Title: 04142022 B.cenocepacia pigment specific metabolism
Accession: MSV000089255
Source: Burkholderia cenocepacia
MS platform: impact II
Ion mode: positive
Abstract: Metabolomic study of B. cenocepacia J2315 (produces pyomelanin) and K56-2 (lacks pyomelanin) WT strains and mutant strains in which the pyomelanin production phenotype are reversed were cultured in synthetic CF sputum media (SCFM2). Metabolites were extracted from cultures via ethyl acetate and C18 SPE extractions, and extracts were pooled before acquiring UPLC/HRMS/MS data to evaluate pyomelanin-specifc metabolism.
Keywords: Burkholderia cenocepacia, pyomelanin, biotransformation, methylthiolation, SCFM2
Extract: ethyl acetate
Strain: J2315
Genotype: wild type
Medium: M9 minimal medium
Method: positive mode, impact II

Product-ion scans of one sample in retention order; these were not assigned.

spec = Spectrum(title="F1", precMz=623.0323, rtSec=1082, msms=[(215.144, 19), (223.051, 100), (224.054, 15), (271.204, 18), (279.115, 41), (331.953, 16), (335.177, 16), (393.970, 16), (477.990, 22), (509.184, 17), (540.005, 38), (565.251, 32), (621.310, 82), (623.032, 45)])

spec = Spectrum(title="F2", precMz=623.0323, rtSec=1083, msms=[(215.143, 20), (223.051, 80), (271.206, 30), (279.115, 70), (280.119, 14), (453.123, 23), (477.990, 25), (509.185, 42), (540.004, 42), (565.247, 20), (621.309, 100), (623.031, 99)])

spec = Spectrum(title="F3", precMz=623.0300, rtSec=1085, msms=[(223.052, 70), (279.115, 27), (289.942, 21), (393.970, 31), (413.978, 33), (455.986, 22), (475.993, 23), (477.988, 35), (540.006, 74), (558.016, 20), (621.309, 51), (623.033, 100)])

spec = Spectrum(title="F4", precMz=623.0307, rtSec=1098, msms=[(289.943, 17), (331.953, 16), (393.971, 31), (413.979, 17), (415.974, 16), (455.989, 29), (475.994, 21), (477.990, 43), (540.007, 68), (558.015, 27), (623.032, 100)])

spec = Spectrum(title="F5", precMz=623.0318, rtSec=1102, msms=[(291.938, 15), (331.956, 25), (393.972, 41), (413.979, 22), (415.972, 18), (455.987, 32), (475.996, 34), (477.990, 45), (540.005, 78), (558.016, 31), (623.032, 100)])

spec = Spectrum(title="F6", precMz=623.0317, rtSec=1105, msms=[(331.954, 24), (393.971, 44), (413.975, 26), (415.973, 17), (475.995, 18), (477.990, 32), (540.006, 70), (558.017, 28), (623.034, 100)])

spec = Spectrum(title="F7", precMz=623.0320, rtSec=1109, msms=[(119.085, 100), (331.952, 18), (393.971, 33), (413.975, 17), (455.991, 25), (475.992, 14), (477.988, 32), (540.006, 56), (558.014, 32), (623.031, 92)])

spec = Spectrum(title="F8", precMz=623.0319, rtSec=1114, msms=[(119.085, 15), (289.942, 17), (311.946, 13), (331.953, 27), (351.959, 18), (393.971, 45), (413.975, 26), (415.974, 23), (455.988, 26), (475.994, 19), (477.988, 33), (540.008, 68), (558.018, 33), (623.031, 100)])

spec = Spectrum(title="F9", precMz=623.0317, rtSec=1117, msms=[(105.070, 12), (125.991, 17), (269.936, 12), (289.944, 21), (331.953, 16), (393.970, 33), (413.976, 25), (455.989, 26), (475.993, 25), (477.991, 44), (540.006, 76), (558.015, 36), (623.032, 100)])

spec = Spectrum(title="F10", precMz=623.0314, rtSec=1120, msms=[(105.070, 21), (125.991, 16), (331.954, 32), (351.959, 21), (393.970, 37), (413.975, 19), (455.989, 26), (475.993, 30), (477.988, 37), (540.007, 75), (558.015, 27), (623.031, 100)])

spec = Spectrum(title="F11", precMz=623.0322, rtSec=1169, msms=[(125.991, 16), (289.943, 16), (331.953, 29), (351.959, 19), (393.969, 31), (413.979, 24), (415.971, 19), (455.987, 25), (475.992, 23), (477.990, 38), (540.007, 62), (558.018, 20), (623.031, 100)])

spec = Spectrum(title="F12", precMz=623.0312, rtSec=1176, msms=[(269.937, 14), (331.953, 25), (393.971, 34), (413.979, 21), (415.975, 18), (455.988, 22), (457.986, 15), (475.996, 24), (477.988, 31), (540.006, 65), (558.018, 29), (623.031, 100)])

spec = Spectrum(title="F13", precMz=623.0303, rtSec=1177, msms=[(289.945, 17), (331.954, 24), (351.960, 17), (393.971, 42), (413.978, 24), (455.984, 18), (475.994, 28), (477.989, 50), (540.005, 72), (558.017, 28), (623.031, 100)])

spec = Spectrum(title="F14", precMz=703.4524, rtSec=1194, msms=[(565.485, 4), (703.455, 100)])

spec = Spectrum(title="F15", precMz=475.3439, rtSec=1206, msms=[(136.953, 15), (150.969, 24), (152.948, 17), (166.964, 20), (193.016, 100), (194.016, 13), (209.011, 27), (211.026, 24), (227.022, 16), (249.079, 27), (265.074, 16), (267.089, 27), (283.085, 24), (475.344, 85)])

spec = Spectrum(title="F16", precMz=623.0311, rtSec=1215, msms=[(125.992, 18), (331.954, 29), (351.957, 15), (393.971, 28), (413.978, 24), (415.973, 22), (455.988, 25), (475.996, 32), (477.988, 42), (540.005, 82), (558.016, 23), (623.030, 100)])

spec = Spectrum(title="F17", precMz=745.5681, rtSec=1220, msms=[(151.083, 18), (152.067, 2), (195.002, 31), (197.088, 7), (433.303, 65), (434.307, 13), (743.482, 13), (745.569, 100)])

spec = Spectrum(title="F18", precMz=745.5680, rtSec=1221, msms=[(151.084, 19), (152.068, 2), (195.002, 18), (197.088, 9), (433.303, 65), (434.306, 16), (589.480, 2), (743.483, 7), (745.569, 100)])

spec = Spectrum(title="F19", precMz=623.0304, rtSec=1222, msms=[(289.941, 16), (331.953, 20), (351.959, 21), (393.971, 38), (413.975, 36), (415.971, 18), (455.985, 26), (475.993, 36), (477.990, 38), (540.006, 68), (558.016, 25), (623.030, 100)])

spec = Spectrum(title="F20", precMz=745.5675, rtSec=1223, msms=[(151.084, 18), (152.068, 2), (195.002, 23), (197.087, 9), (223.069, 2), (433.303, 70), (434.307, 14), (589.481, 3), (743.480, 9), (745.568, 100)])

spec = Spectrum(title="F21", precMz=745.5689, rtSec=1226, msms=[(81.069, 4), (112.075, 4), (151.083, 18), (195.002, 100), (196.008, 5), (197.087, 9), (433.304, 56), (434.306, 11), (743.483, 37), (745.569, 87)])

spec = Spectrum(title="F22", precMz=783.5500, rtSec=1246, msms=[(195.002, 4), (781.536, 9), (783.553, 100)])

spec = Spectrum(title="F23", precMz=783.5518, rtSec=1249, msms=[(195.002, 3), (781.537, 7), (783.552, 100)])

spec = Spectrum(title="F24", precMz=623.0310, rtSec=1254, msms=[(125.991, 14), (289.942, 17), (331.954, 27), (393.970, 39), (413.978, 25), (415.972, 24), (455.988, 24), (475.993, 33), (477.991, 35), (540.005, 74), (558.017, 26), (623.030, 100)])

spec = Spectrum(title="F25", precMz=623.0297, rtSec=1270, msms=[(289.942, 15), (331.953, 26), (351.960, 18), (393.971, 36), (413.975, 25), (415.974, 27), (455.987, 25), (475.995, 25), (477.992, 46), (540.007, 77), (558.016, 21), (623.031, 100)])

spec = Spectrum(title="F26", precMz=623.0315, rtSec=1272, msms=[(289.942, 13), (290.926, 12), (329.957, 11), (331.952, 22), (351.959, 14), (393.971, 40), (413.978, 19), (415.971, 16), (455.985, 26), (475.994, 21), (477.990, 28), (540.006, 71), (558.018, 26), (623.031, 100)])

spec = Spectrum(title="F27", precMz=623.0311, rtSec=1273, msms=[(289.943, 19), (331.953, 28), (351.959, 25), (393.970, 40), (413.977, 26), (415.971, 19), (455.988, 29), (475.993, 39), (477.989, 48), (540.007, 82), (558.018, 35), (623.031, 100)])

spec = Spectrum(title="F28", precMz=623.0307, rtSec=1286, msms=[(125.993, 11), (290.927, 14), (331.954, 23), (351.961, 13), (393.969, 42), (413.978, 20), (455.988, 25), (475.991, 30), (477.991, 36), (540.005, 66), (558.018, 30), (623.031, 100)])

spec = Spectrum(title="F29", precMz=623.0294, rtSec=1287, msms=[(115.086, 12), (125.991, 16), (289.942, 16), (331.953, 22), (351.959, 16), (393.971, 28), (413.978, 22), (415.973, 15), (455.988, 19), (475.993, 25), (477.991, 43), (540.005, 72), (558.015, 29), (623.031, 100)])

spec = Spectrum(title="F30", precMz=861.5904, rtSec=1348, msms=[(197.128, 11), (199.144, 100), (200.147, 13), (861.590, 4)])

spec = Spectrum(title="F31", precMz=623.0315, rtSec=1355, msms=[(125.991, 16), (289.944, 11), (291.938, 12), (331.954, 31), (351.962, 19), (393.971, 43), (413.976, 28), (415.971, 22), (455.988, 35), (475.996, 29), (477.988, 42), (540.007, 80), (558.016, 28), (623.032, 100)])

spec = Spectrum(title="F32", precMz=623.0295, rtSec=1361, msms=[(269.936, 13), (289.943, 18), (290.925, 12), (331.954, 25), (351.960, 20), (393.971, 49), (413.977, 28), (415.976, 23), (455.987, 28), (475.996, 29), (477.988, 40), (540.006, 73), (558.018, 25), (623.032, 100)])

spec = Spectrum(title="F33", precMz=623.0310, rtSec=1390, msms=[(269.937, 18), (289.942, 23), (290.927, 12), (331.953, 28), (393.971, 36), (413.977, 34), (415.972, 22), (455.988, 32), (475.993, 31), (477.991, 33), (540.006, 83), (558.017, 30), (623.033, 100)])

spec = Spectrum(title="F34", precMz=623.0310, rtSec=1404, msms=[(125.991, 10), (289.943, 15), (331.954, 17), (351.961, 20), (393.969, 42), (413.976, 27), (415.971, 15), (455.988, 28), (475.993, 34), (477.989, 43), (540.006, 71), (541.006, 14), (558.017, 30), (623.030, 100)])

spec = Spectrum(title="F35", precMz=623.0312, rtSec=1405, msms=[(125.990, 11), (269.936, 13), (289.944, 15), (331.953, 23), (351.959, 24), (393.970, 34), (413.978, 21), (415.972, 19), (455.986, 24), (475.993, 23), (477.990, 39), (540.006, 65), (558.016, 27), (623.032, 100)])

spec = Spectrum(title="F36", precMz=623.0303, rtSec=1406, msms=[(125.990, 19), (289.943, 23), (331.953, 28), (351.959, 27), (353.956, 15), (393.970, 49), (413.979, 31), (415.973, 30), (455.988, 34), (475.994, 36), (477.990, 46), (540.008, 85), (558.018, 36), (623.032, 100)])

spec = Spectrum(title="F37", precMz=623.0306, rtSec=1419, msms=[(269.936, 16), (289.942, 17), (290.927, 16), (331.953, 33), (351.960, 27), (393.973, 44), (413.979, 38), (415.974, 25), (455.987, 30), (475.992, 37), (477.990, 45), (540.005, 82), (558.016, 37), (623.031, 100)])

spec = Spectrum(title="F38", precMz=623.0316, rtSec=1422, msms=[(125.991, 12), (289.942, 14), (291.938, 13), (331.953, 23), (351.960, 16), (393.970, 40), (413.977, 28), (415.972, 22), (455.985, 30), (475.993, 28), (477.989, 53), (540.005, 71), (558.015, 29), (623.031, 100)])

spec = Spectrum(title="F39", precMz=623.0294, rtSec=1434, msms=[(125.990, 16), (289.942, 21), (331.953, 29), (351.960, 21), (393.970, 45), (413.977, 22), (415.971, 21), (455.987, 23), (475.994, 39), (477.989, 41), (540.006, 77), (558.015, 30), (623.032, 100)])

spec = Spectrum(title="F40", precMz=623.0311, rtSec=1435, msms=[(125.991, 15), (269.938, 17), (289.943, 22), (331.954, 26), (351.959, 19), (393.970, 42), (413.977, 29), (415.972, 20), (455.990, 27), (475.992, 40), (477.990, 39), (540.007, 97), (558.016, 34), (623.032, 100)])

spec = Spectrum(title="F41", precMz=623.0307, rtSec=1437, msms=[(269.935, 13), (289.943, 17), (331.953, 25), (351.959, 13), (393.970, 34), (413.978, 27), (415.972, 16), (455.986, 23), (475.993, 30), (477.988, 39), (540.005, 73), (541.006, 12), (558.017, 28), (623.031, 100)])

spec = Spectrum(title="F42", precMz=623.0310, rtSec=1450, msms=[(393.970, 43), (415.974, 26), (477.991, 42), (540.009, 74), (623.033, 100)])

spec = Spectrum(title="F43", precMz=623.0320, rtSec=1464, msms=[(393.971, 39), (477.992, 40), (540.005, 65), (558.019, 32), (623.033, 100)])

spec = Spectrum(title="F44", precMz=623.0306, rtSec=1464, msms=[(331.953, 40), (393.971, 52), (415.971, 31), (477.989, 45), (540.008, 100), (623.032, 90)])
